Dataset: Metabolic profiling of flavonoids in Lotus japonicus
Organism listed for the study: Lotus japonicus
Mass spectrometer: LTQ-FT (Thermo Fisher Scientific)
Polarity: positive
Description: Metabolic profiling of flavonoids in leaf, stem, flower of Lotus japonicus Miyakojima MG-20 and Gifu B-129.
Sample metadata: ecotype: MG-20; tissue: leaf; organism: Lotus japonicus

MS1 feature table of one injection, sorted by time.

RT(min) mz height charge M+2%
40.79 715.342 2.2e4 1 -
40.81 491.212 7.3e4 - -
40.81 305.158 2.8e4 - -
40.82 252.218 8.4e4 - -
40.82 486.257 8.3e4 1 -
40.82 469.230 7.6e4 1 -
40.82 339.094 3.0e4 - -
40.82 579.147 1.6e4 - -
40.85 492.215 1.6e4 - -
40.89 787.212 6.7e4 1 -
40.89 294.261 1.8e4 - -
40.95 305.158 3.0e4 - -
40.95 725.290 1.6e4 - -
40.96 272.192 7.9e4 - -
40.98 250.210 4.8e4 - -
40.98 261.132 3.0e4 - -
40.99 252.218 8.7e4 - -
41.03 271.185 2.7e4 - -
41.04 689.283 3.8e4 1 -
41.06 295.268 6.9e4 1 -
41.09 261.132 2.7e4 - -
41.10 295.268 5.8e4 - -
41.10 261.132 3.4e4 - -
41.13 300.203 2.0e4 - -
41.17 252.218 8.7e4 - -
41.17 284.208 3.3e4 - -
41.17 376.034 2.9e4 - -
41.18 481.207 4.0e4 1 -
41.20 476.251 5.1e4 1 -
41.23 252.218 8.6e4 - -
41.24 279.082 1.9e4 - -
41.27 295.268 6.3e4 1 -
41.27 581.124 3.4e4 1 56
41.32 272.192 7.5e4 - -
41.39 295.268 6.4e4 1 -
41.39 250.210 5.0e4 - -
41.43 272.192 7.2e4 - -
41.43 305.158 2.9e4 - -
41.45 294.261 1.9e4 - -
41.49 344.229 2.0e4 - -
41.51 667.301 7.4e4 1 -
41.51 294.261 2.0e4 - -
41.52 284.208 3.5e4 - -
41.59 250.210 4.6e4 - -
41.64 609.269 1.8e4 - -
41.65 267.237 3.9e4 - -
41.71 842.324 1.6e4 - -
41.73 252.218 8.4e4 - -
41.73 295.268 6.6e4 - -
41.73 271.185 2.9e4 - -
41.74 378.031 2.7e4 - -
41.79 250.210 5.2e4 - -
41.81 272.192 8.2e4 - -
41.81 261.132 3.4e4 - -
41.82 376.034 3.0e4 - -
41.84 252.218 7.9e4 - -
41.84 271.186 2.8e4 - -
41.90 825.990 2.0e4 - -
41.90 701.362 1.8e4 - -
41.92 267.237 3.1e4 - -
41.93 284.208 3.4e4 - -
41.95 328.234 2.7e4 - -
41.95 707.992 2.2e4 - -
41.96 707.705 3.1e4 - -
41.98 252.218 8.3e4 - -
41.98 607.205 4.4e4 1 -
41.98 825.488 3.1e4 - -
41.98 305.158 2.7e4 - -
41.98 634.189 2.0e4 - -
41.99 272.192 7.4e4 - -
41.99 612.207 6.1e4 1 -
41.99 825.321 2.5e4 3 -
41.99 990.587 2.1e4 - -
42.01 250.210 4.9e4 - -
42.01 629.233 2.3e4 - -
42.01 707.849 2.3e4 - -
42.04 825.823 2.7e4 - -
42.04 990.386 2.2e4 - -
42.07 990.788 1.5e4 - -
42.09 707.562 1.8e4 - -
42.14 272.192 8.0e4 1 -
42.14 635.257 1.6e4 - -
42.15 252.218 7.8e4 - -
42.15 813.360 2.0e4 1 -
42.17 284.208 3.0e4 - -
42.17 271.186 2.9e4 - -
42.17 344.229 1.8e4 - -
42.21 425.094 1.8e4 - -
42.23 295.268 6.2e4 - -
42.23 570.242 2.3e4 - -
42.23 575.197 1.6e4 - -
42.24 252.218 8.3e4 - -
42.26 284.208 3.2e4 - -
42.32 250.210 4.9e4 1 -
42.34 271.185 2.9e4 - -
42.36 294.261 2.0e4 - -
42.37 349.185 1.7e4 - -
42.39 252.218 8.2e4 - -
42.42 261.132 3.4e4 - -
42.43 1121.582 2.1e4 1 -
42.43 300.203 1.7e4 - -
42.45 250.210 4.8e4 - -
42.53 252.218 8.0e4 - -
42.53 271.186 3.1e4 - -
42.54 667.301 9.9e4 1 -
42.54 883.366 2.1e4 1 -
42.56 267.237 3.2e4 - -
42.58 295.268 6.5e4 - -
42.58 376.034 3.0e4 - -
42.64 261.132 3.4e4 1 -
42.68 328.234 2.7e4 - -
42.76 419.266 3.5e4 1 -
42.76 441.248 1.7e4 - -
42.78 886.367 3.2e4 1 -
42.81 250.210 4.8e4 - -
42.83 463.316 3.3e4 1 -
42.84 490.173 2.2e4 - -
42.87 272.192 7.2e4 - -
42.90 305.158 3.0e4 - -
42.96 447.094 3.3e4 1 -
42.96 406.134 2.9e4 1 -
43.03 305.158 2.9e4 - -
43.06 261.132 3.3e4 - -
43.07 474.236 6.2e4 - -
43.09 479.191 6.1e4 1 -
43.11 560.149 2.1e4 - -
43.14 378.031 2.9e4 - -
43.17 272.192 7.8e4 1 -
43.19 305.158 3.2e4 1 -
43.19 883.366 1.8e4 1 -
43.21 267.237 3.0e4 - -
43.23 250.210 4.7e4 - -
43.25 272.192 7.0e4 - -
43.26 267.237 3.2e4 - -
43.28 623.331 2.4e4 2 -
43.30 295.268 6.2e4 1 -
43.30 271.185 2.8e4 - -
43.30 328.234 2.2e4 - -
43.30 609.269 1.8e4 - -
43.31 771.217 3.9e4 1 -
43.31 858.287 3.5e4 1 -
43.33 697.181 2.1e4 - -
43.34 294.262 1.9e4 - -
43.36 272.192 7.8e4 1 -
43.36 376.034 2.9e4 - -
43.36 606.215 1.7e4 - -
43.37 261.132 3.6e4 - -
43.39 759.115 5.4e4 1 53
43.39 521.168 4.5e4 1 -
43.39 679.191 3.8e4 1 -
43.39 425.095 1.6e4 - -
43.40 388.591 4.5e4 2 -
43.40 376.034 3.2e4 - -
43.40 300.203 2.0e4 - -
43.40 763.111 1.6e4 - -
43.42 348.601 1.9e4 - -
43.43 252.218 1.0e5 - -
43.48 1092.073 1.8e4 - -
43.50 476.251 2.3e4 - -
43.51 481.207 3.4e4 1 -
43.51 585.775 2.5e4 - -
43.53 349.185 1.8e4 - -
43.56 1113.554 2.1e4 1 -
43.57 272.192 7.4e4 - -
43.59 487.217 3.2e4 - -
43.61 465.235 6.3e4 1 -
43.61 482.262 3.4e4 - -
43.61 447.224 2.6e4 - -
43.61 679.301 2.5e4 1 -
43.62 883.366 6.7e4 1 14
43.62 271.185 2.9e4 - -
43.66 272.192 8.1e4 - -
43.66 712.326 5.4e4 2 -
43.68 284.208 3.3e4 - -
43.68 609.269 1.9e4 - -
43.70 378.031 2.4e4 - -
43.72 250.210 4.7e4 - -
43.72 1121.582 4.2e4 1 20
43.72 470.359 4.1e4 1 -
43.76 252.218 8.9e4 1 -
43.78 860.302 1.6e4 - -
43.82 272.192 8.1e4 - -
43.82 795.349 3.8e4 1 -
43.86 261.132 3.4e4 - -
43.93 252.218 8.7e4 - -
43.93 609.269 1.9e4 - -
43.95 1099.536 1.7e4 1 -
43.96 271.185 3.0e4 - -
43.98 261.132 3.4e4 - -
44.03 294.261 1.7e4 - -
44.08 295.268 5.8e4 - -
44.08 665.285 5.2e4 1 -
44.12 284.208 3.3e4 - -
44.14 252.218 8.4e4 - -
44.15 250.210 5.0e4 - -
44.15 459.225 1.6e4 - -
44.23 547.147 1.8e4 - -
44.23 1075.351 1.6e4 1 -
44.26 250.210 4.8e4 - -
44.26 271.185 3.0e4 - -
